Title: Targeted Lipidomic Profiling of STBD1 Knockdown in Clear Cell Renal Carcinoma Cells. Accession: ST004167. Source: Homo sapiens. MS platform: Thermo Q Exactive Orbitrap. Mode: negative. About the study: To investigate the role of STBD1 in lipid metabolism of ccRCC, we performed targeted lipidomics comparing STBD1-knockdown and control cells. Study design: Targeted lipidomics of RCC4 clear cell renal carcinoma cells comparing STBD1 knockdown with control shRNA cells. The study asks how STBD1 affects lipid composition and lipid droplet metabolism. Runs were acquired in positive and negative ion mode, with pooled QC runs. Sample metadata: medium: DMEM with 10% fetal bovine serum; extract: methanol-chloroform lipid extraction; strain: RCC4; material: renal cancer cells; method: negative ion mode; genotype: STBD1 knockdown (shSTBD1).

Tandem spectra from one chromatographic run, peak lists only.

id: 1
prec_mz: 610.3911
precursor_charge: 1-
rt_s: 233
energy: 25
peakList:
  89.726: 8
  97.477: 25
  116.927: 13
  183.468: 8
  239.468: 7
  355.158: 100

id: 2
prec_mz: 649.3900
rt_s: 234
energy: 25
peakList:
  114.037: 19
  144.911: 9
  155.082: 16
  158.028: 15
  174.055: 15
  229.134: 33
  255.113: 100
  273.127: 9
  571.416: 38
  613.193: 8

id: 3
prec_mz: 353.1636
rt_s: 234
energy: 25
peakList:
  97.930: 11
  114.933: 23
  158.977: 4
  164.803: 4
  172.208: 4
  172.934: 4
  264.815: 4
  346.066: 6
  353.164: 100

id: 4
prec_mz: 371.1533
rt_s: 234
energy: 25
peakList:
  100.932: 7
  115.919: 16
  166.923: 19
  232.987: 7
  303.906: 7
  304.030: 9
  308.013: 6
  339.164: 42
  371.153: 100

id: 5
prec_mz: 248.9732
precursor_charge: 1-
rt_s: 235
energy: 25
peakList:
  112.984: 2
  248.973: 100

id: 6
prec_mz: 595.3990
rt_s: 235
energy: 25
peakList:
  92.116: 8
  171.960: 9
  247.039: 8
  256.237: 10
  338.156: 26
  339.157: 44
  409.702: 9
  550.399: 8
  554.050: 9
  595.398: 100

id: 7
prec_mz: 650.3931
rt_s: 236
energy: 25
peakList:
  129.110: 41
  174.955: 64
  229.135: 68
  242.943: 84
  255.113: 100
  256.116: 71
  369.143: 40
  413.296: 47
  528.665: 51
  572.414: 60

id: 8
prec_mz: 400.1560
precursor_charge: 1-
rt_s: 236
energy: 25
peakList:
  99.924: 79
  100.932: 26
  103.080: 7
  115.920: 86
  116.927: 23
  143.932: 7
  144.923: 36
  147.096: 7
  164.128: 6
  355.158: 100

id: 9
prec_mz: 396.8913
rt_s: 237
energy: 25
peakList:
  90.932: 27
  102.932: 18
  146.922: 78
  149.965: 11
  157.838: 10
  192.928: 100
  260.916: 18
  314.179: 10

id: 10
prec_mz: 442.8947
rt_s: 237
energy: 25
peakList:
  97.477: 64
  102.955: 100
  112.984: 55
  127.691: 25
  128.718: 25
  158.500: 26
  216.295: 22
  225.153: 25
  259.443: 27

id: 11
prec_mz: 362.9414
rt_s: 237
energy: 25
peakList:
  91.676: 17
  95.249: 16
  109.792: 17
  152.744: 14
  158.977: 100
  226.964: 28

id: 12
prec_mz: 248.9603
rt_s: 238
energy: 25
peakList:
  112.984: 100

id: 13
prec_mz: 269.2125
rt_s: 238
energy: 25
peakList:
  200.879: 11
  269.212: 100

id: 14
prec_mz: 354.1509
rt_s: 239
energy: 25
peakList:
  97.929: 53
  99.924: 36
  310.143: 17
  336.139: 19
  354.149: 100

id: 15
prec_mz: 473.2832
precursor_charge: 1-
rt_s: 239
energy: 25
peakList:
  97.480: 6
  97.806: 6
  145.308: 6
  176.715: 5
  230.436: 5
  473.282: 100

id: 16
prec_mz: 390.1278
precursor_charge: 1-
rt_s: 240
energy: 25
peakList:
  97.478: 100
  121.376: 53
  189.784: 61

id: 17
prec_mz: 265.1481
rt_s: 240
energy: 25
peakList:
  86.804: 8
  97.476: 16
  97.481: 16
  103.351: 7
  146.305: 7
  180.404: 9
  200.790: 8
  209.602: 8
  265.148: 100

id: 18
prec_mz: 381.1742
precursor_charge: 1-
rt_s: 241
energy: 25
peakList:
  84.937: 1
  99.924: 10
  100.932: 4
  115.919: 7
  116.927: 31
  244.897: 2
  337.185: 4
  351.162: 1
  369.176: 3
  381.174: 100

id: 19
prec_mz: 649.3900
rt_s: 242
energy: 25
peakList:
  114.037: 32
  158.027: 18
  174.055: 17
  229.135: 30
  255.114: 100
  296.142: 19
  296.901: 14
  366.847: 16
  416.284: 18
  571.412: 42

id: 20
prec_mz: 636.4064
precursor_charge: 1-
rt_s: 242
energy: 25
peakList:
  81.048: 24
  110.052: 26
  112.065: 23
  355.158: 100
  381.174: 53
  447.535: 30

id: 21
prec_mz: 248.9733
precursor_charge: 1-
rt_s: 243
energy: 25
peakList:
  112.984: 2
  248.973: 100

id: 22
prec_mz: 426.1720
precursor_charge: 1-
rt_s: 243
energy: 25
peakList:
  99.924: 86
  100.932: 22
  115.920: 75
  116.927: 20
  144.923: 27
  381.173: 100

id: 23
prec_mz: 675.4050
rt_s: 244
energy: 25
peakList:
  112.865: 22
  174.055: 22
  226.820: 26
  229.133: 34
  255.114: 100
  377.693: 28
  481.810: 24
  500.737: 26
  597.428: 42
  621.397: 24

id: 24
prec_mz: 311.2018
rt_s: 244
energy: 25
peakList:
  111.066: 4
  127.022: 4
  146.960: 9
  149.096: 6
  174.955: 100
  311.199: 51

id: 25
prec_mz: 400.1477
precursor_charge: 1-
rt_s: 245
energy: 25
peakList:
  98.963: 6
  99.924: 13
  118.898: 27
  118.923: 5
  135.902: 6
  142.020: 5
  330.247: 5
  336.129: 5
  364.171: 28
  400.148: 100

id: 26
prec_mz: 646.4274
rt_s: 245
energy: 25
peakList:
  81.975: 9
  99.924: 23
  195.965: 9
  238.931: 12
  281.250: 22
  308.294: 10
  364.171: 90
  523.565: 13
  646.428: 100

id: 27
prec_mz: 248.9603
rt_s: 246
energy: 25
peakList:
  112.984: 100

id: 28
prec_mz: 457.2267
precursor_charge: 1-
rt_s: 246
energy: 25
peakList:
  99.924: 44
  100.932: 41
  115.919: 100
  116.927: 29
  172.954: 13
  266.954: 4
  283.265: 15
  376.795: 4
  425.140: 27
  453.176: 10

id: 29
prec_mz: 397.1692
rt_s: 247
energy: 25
peakList:
  90.932: 7
  102.932: 5
  115.919: 14
  146.922: 18
  192.928: 15
  275.828: 3
  365.178: 20
  385.245: 3
  397.169: 100

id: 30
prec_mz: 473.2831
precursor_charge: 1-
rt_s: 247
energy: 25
peakList:
  174.108: 5
  306.014: 5
  335.726: 4
  469.747: 5
  473.282: 100

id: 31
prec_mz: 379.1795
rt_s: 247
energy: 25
peakList:
  87.871: 3
  97.930: 4
  114.933: 9
  141.098: 3
  145.886: 3
  146.960: 4
  174.955: 100
  242.943: 14
  313.231: 3
  379.179: 20

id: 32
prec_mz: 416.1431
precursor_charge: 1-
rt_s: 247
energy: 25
peakList:
  153.818: 43
  259.951: 39
  298.876: 42
  381.175: 100
  393.106: 54

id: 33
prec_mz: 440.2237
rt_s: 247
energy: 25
peakList:
  99.924: 16
  155.951: 36
  174.954: 11
  235.926: 38
  283.265: 12
  440.226: 100

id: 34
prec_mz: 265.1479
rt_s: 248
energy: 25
peakList:
  96.958: 10
  196.895: 9
  219.844: 8
  254.990: 6
  265.148: 100

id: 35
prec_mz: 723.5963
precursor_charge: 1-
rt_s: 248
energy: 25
peakList:
  283.264: 100
  283.295: 6
  337.670: 4
  510.811: 4
  645.186: 5
  723.593: 27

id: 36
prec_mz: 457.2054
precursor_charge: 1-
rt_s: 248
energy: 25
peakList:
  99.924: 52
  100.932: 45
  115.920: 100
  116.927: 29
  172.953: 11
  174.955: 20
  283.265: 16
  425.138: 29
  453.172: 14
  457.205: 48

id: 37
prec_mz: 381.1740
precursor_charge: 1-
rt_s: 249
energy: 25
peakList:
  84.937: 1
  99.924: 10
  100.932: 4
  115.919: 6
  116.927: 33
  244.896: 1
  337.184: 3
  351.165: 2
  369.173: 3
  381.174: 100

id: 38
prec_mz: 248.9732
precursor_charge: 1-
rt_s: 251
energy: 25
peakList:
  112.984: 2
  248.973: 100

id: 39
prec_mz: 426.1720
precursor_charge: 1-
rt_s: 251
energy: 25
peakList:
  99.924: 91
  115.919: 82
  131.979: 25
  144.922: 64
  145.897: 24
  153.849: 24
  154.829: 26
  164.061: 25
  324.322: 24
  381.173: 100

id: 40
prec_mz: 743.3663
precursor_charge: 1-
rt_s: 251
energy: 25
peakList:
  97.479: 23
  99.180: 17
  159.084: 100
  166.126: 14
  301.585: 16
  599.332: 21

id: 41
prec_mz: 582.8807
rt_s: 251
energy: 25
peakList:
  80.949: 26
  174.956: 100
  242.943: 87
  343.644: 34

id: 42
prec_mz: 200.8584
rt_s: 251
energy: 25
peakList:
  75.007: 10
  99.924: 20
  139.112: 29
  157.086: 9
  158.893: 8
  183.103: 16
  200.859: 100

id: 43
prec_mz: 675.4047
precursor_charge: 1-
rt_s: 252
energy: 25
peakList:
  201.256: 64
  255.113: 100
  317.120: 68
  344.224: 74
  468.527: 73
  548.301: 79

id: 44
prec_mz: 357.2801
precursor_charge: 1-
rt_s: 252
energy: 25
peakList:
  208.193: 58
  216.242: 60
  331.130: 59
  357.278: 100

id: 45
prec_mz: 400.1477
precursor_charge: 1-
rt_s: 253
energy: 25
peakList:
  79.469: 19
  81.315: 21
  97.479: 83
  102.868: 18
  118.899: 28
  314.577: 21
  400.149: 100

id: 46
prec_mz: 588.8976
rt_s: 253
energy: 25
peakList:
  96.072: 29
  105.969: 29
  112.984: 100
  115.136: 30
  169.074: 27
  218.163: 25
  248.960: 36
  344.908: 30
  464.811: 26
  554.016: 26

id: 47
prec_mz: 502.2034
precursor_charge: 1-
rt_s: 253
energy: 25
peakList:
  90.044: 67
  100.932: 73
  115.919: 100
  298.673: 78

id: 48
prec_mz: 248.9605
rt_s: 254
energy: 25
peakList:
  112.984: 100

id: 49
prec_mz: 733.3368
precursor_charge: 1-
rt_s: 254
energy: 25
peakList:
  313.130: 82
  523.671: 100
  559.183: 86
  690.474: 93
  695.524: 94

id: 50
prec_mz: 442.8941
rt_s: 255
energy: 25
peakList:
  79.032: 26
  95.079: 27
  102.955: 100
  112.984: 29
  398.094: 25
  437.954: 29
  441.094: 23

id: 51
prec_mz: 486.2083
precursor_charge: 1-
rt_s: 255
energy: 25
peakList:
  187.797: 70
  223.960: 76
  229.818: 100
  432.322: 83
  481.576: 88

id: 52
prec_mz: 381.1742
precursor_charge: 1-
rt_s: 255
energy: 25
peakList:
  99.924: 7
  115.919: 10
  116.927: 32
  128.126: 6
  244.898: 13
  381.174: 100

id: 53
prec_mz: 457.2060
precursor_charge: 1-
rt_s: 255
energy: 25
peakList:
  78.897: 29
  99.924: 48
  100.932: 40
  115.919: 100
  116.927: 32
  174.955: 31
  457.208: 32

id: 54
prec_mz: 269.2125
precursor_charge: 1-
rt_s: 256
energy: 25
peakList:
  175.942: 7
  269.213: 100

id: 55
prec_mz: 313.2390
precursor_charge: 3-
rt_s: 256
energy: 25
peakList:
  75.007: 79
  93.172: 27
  97.476: 38
  97.482: 23
  114.934: 26
  244.897: 49
  248.972: 34
  269.213: 30
  293.728: 25
  313.238: 100

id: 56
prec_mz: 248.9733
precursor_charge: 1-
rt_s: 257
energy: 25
peakList:
  112.984: 1
  248.973: 100

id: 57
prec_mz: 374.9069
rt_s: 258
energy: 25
peakList:
  97.476: 33
  101.789: 24
  102.955: 100
  124.623: 24
  157.321: 26
  282.385: 24

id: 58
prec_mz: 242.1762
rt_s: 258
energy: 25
peakList:
  118.855: 11
  146.961: 27
  174.955: 91
  242.176: 100

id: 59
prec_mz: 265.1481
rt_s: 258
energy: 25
peakList:
  81.008: 10
  96.958: 11
  111.953: 10
  219.845: 15
  247.299: 10
  265.148: 100

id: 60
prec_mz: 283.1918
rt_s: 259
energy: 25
peakList:
  89.862: 47
  92.893: 57
  283.194: 100

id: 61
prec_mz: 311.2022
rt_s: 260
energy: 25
peakList:
  79.949: 6
  118.970: 6
  146.961: 9
  174.955: 100
  197.939: 7
  221.864: 7

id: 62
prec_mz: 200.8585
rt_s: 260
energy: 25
peakList:
  75.007: 11
  97.028: 10
  99.924: 12
  126.166: 10
  139.111: 38
  157.086: 19
  166.795: 10
  183.066: 10
  183.102: 11
  200.859: 100

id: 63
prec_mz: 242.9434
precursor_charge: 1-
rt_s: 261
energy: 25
peakList:
  146.960: 23
  174.955: 100
  225.148: 5

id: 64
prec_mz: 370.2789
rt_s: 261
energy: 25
peakList:
  79.763: 56
  82.514: 50
  84.797: 55
  92.076: 50
  97.473: 50
  97.479: 100
  109.075: 54
  279.589: 62

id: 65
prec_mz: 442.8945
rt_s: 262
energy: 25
peakList:
  94.111: 27
  102.955: 100
  159.012: 31
  310.073: 30
  313.021: 31
  424.762: 35

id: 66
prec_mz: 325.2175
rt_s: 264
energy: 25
peakList:
  112.024: 16
  186.088: 16
  219.815: 19
  226.776: 19
  325.219: 100

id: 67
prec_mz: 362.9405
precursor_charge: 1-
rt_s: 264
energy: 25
peakList:
  97.478: 47
  115.863: 27
  158.978: 100
  208.395: 35

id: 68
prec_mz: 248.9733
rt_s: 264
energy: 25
peakList:
  112.984: 1
  248.973: 100

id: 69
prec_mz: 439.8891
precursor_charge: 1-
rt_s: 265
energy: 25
peakList:
  97.480: 64
  101.006: 52
  235.926: 100
  405.844: 54

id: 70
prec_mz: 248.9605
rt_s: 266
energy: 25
peakList:
  112.984: 100

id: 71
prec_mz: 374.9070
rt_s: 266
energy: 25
peakList:
  97.480: 28
  102.955: 100
  135.428: 20
  319.653: 22

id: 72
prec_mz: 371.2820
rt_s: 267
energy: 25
peakList:
  75.094: 80
  100.986: 75
  166.924: 100
  285.929: 72

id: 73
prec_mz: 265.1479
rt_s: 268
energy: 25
peakList:
  96.958: 16
  97.478: 16
  101.775: 14
  222.012: 15
  265.148: 100

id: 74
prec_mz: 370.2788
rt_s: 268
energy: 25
peakList:
  97.478: 100
  128.887: 37
  244.635: 37

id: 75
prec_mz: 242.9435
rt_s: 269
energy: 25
peakList:
  146.960: 32
  174.955: 100
  225.150: 7

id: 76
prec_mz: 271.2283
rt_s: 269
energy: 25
peakList:
  141.841: 14
  173.043: 12
  271.227: 100

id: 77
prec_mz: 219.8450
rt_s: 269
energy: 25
peakList:
  129.866: 11
  160.841: 11
  219.845: 100

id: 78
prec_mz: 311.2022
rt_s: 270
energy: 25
peakList:
  97.478: 10
  145.532: 7
  146.960: 8
  174.955: 100
  311.198: 39

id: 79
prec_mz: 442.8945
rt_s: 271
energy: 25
peakList:
  102.955: 100
  106.065: 42
  238.931: 40
  266.285: 47
  303.069: 42

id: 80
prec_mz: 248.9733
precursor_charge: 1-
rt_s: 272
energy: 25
peakList:
  112.984: 1
  248.973: 100

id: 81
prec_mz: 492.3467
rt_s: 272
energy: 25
peakList:
  85.089: 8
  114.966: 8
  196.037: 20
  253.909: 9
  290.320: 10
  424.886: 9
  492.346: 100

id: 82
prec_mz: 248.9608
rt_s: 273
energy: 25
peakList:
  112.984: 100

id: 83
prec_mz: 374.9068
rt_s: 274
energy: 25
peakList:
  102.955: 100
  127.045: 27
  233.288: 24
  362.035: 28

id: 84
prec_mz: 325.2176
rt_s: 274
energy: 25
peakList:
  121.955: 11
  319.967: 12
  325.218: 100

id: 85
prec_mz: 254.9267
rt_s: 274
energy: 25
peakList:
  90.873: 15
  186.940: 100

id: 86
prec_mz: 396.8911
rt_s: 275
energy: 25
peakList:
  82.174: 28
  97.477: 38
  109.441: 24
  115.906: 24
  141.283: 29
  146.922: 100
  192.929: 74

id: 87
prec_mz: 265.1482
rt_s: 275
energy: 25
peakList:
  85.321: 15
  95.634: 13
  97.479: 18
  99.840: 13
  115.816: 12
  188.886: 12
  219.843: 15
  265.148: 100

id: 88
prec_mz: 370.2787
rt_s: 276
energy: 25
peakList:
  82.031: 93
  108.026: 94
  121.110: 93
  328.857: 100

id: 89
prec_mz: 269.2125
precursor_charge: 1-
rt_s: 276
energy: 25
peakList:
  75.956: 9
  269.211: 100

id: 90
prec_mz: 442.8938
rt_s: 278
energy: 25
peakList:
  97.479: 53
  102.955: 100
  171.614: 36
  242.397: 42
  365.036: 37

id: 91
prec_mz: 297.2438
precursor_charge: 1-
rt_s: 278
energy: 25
peakList:
  117.959: 11
  297.243: 100

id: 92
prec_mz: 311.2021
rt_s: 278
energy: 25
peakList:
  146.961: 8
  160.998: 6
  173.211: 6
  174.955: 100
  311.198: 57

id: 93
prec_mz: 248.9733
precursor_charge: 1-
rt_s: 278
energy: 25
peakList:
  112.984: 1
  248.973: 100

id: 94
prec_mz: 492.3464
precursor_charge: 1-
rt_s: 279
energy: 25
peakList:
  196.038: 21
  344.125: 8
  368.273: 8
  475.486: 7
  492.346: 100

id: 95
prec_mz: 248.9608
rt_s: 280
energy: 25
peakList:
  112.984: 100

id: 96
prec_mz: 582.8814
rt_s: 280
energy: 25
peakList:
  75.052: 30
  174.956: 100
  242.943: 85
  306.976: 38
  313.195: 37
  359.276: 41

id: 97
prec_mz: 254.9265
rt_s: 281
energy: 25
peakList:
  78.957: 15
  186.941: 100

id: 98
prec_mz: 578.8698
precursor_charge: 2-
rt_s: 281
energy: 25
peakList:
  97.479: 38
  117.234: 26
  158.241: 28
  187.683: 25
  238.932: 34
  361.498: 30
  384.028: 28
  476.064: 33
  581.338: 100

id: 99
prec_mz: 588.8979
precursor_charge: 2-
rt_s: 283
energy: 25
peakList:
  76.116: 52
  97.479: 100
  112.984: 77
  122.562: 61
  122.782: 52
  146.912: 49
  248.962: 67
  334.449: 53
  558.864: 73
  715.527: 59

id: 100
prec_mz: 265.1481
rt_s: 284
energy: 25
peakList:
  136.842: 11
  219.846: 19
  239.802: 9
  265.147: 100

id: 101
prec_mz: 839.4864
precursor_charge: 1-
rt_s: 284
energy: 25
peakList:
  122.849: 42
  301.217: 53
  332.012: 46
  564.409: 43
  581.258: 60
  581.342: 100

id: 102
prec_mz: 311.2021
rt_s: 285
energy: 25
peakList:
  141.937: 5
  146.960: 9
  149.096: 9
  174.955: 100
  246.842: 6
  311.198: 62

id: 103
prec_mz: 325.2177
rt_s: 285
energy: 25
peakList:
  133.021: 15
  163.111: 17
  325.218: 100

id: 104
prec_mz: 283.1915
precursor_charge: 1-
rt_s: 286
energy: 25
peakList:
  283.165: 30
  283.192: 96
  283.229: 44
  283.264: 100

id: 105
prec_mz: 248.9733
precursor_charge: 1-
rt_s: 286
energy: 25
peakList:
  112.984: 1
  248.973: 100

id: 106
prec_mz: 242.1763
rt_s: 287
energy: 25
peakList:
  79.574: 11
  88.767: 10
  89.339: 12
  95.159: 12
  97.478: 37
  146.961: 17
  174.955: 92
  239.548: 14
  242.176: 100

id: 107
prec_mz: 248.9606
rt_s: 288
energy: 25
peakList:
  112.984: 100

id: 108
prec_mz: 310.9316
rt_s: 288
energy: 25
peakList:
  138.114: 6
  146.960: 11
  174.955: 100

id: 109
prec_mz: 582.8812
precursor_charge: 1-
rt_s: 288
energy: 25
peakList:
  134.903: 20
  157.819: 20
  174.956: 100
  242.944: 90
  310.929: 25
  437.993: 22
  507.844: 23
  556.860: 23

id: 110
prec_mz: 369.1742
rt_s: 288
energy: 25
peakList:
  99.924: 13
  116.927: 26
  164.927: 55
  174.956: 16
  206.176: 16
  369.174: 100

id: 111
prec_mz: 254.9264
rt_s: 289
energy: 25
peakList:
  150.905: 12
  186.940: 100

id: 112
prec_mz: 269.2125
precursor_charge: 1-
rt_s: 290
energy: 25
peakList:
  97.477: 10
  269.212: 100

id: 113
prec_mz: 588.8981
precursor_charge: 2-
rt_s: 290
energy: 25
peakList:
  86.918: 28
  97.480: 46
  112.984: 94
  121.972: 33
  123.286: 35
  212.367: 28
  248.961: 100
  419.778: 29
  429.697: 28
  452.790: 29

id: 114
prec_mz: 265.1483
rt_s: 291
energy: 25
peakList:
  96.958: 10
  102.030: 9
  104.938: 8
  219.845: 24
  250.186: 9
  265.147: 100

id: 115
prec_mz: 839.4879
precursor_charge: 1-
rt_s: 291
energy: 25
peakList:
  84.556: 47
  86.218: 50
  97.480: 86
  210.551: 62
  253.652: 54
  301.217: 95
  327.232: 100

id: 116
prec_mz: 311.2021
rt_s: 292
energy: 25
peakList:
  146.960: 8
  174.955: 100
  218.938: 6
  311.199: 55

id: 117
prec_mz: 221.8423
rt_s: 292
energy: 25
peakList:
  162.838: 8
  189.904: 7
  221.842: 100

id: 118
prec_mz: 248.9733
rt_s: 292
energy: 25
peakList:
  112.984: 1
  248.973: 100
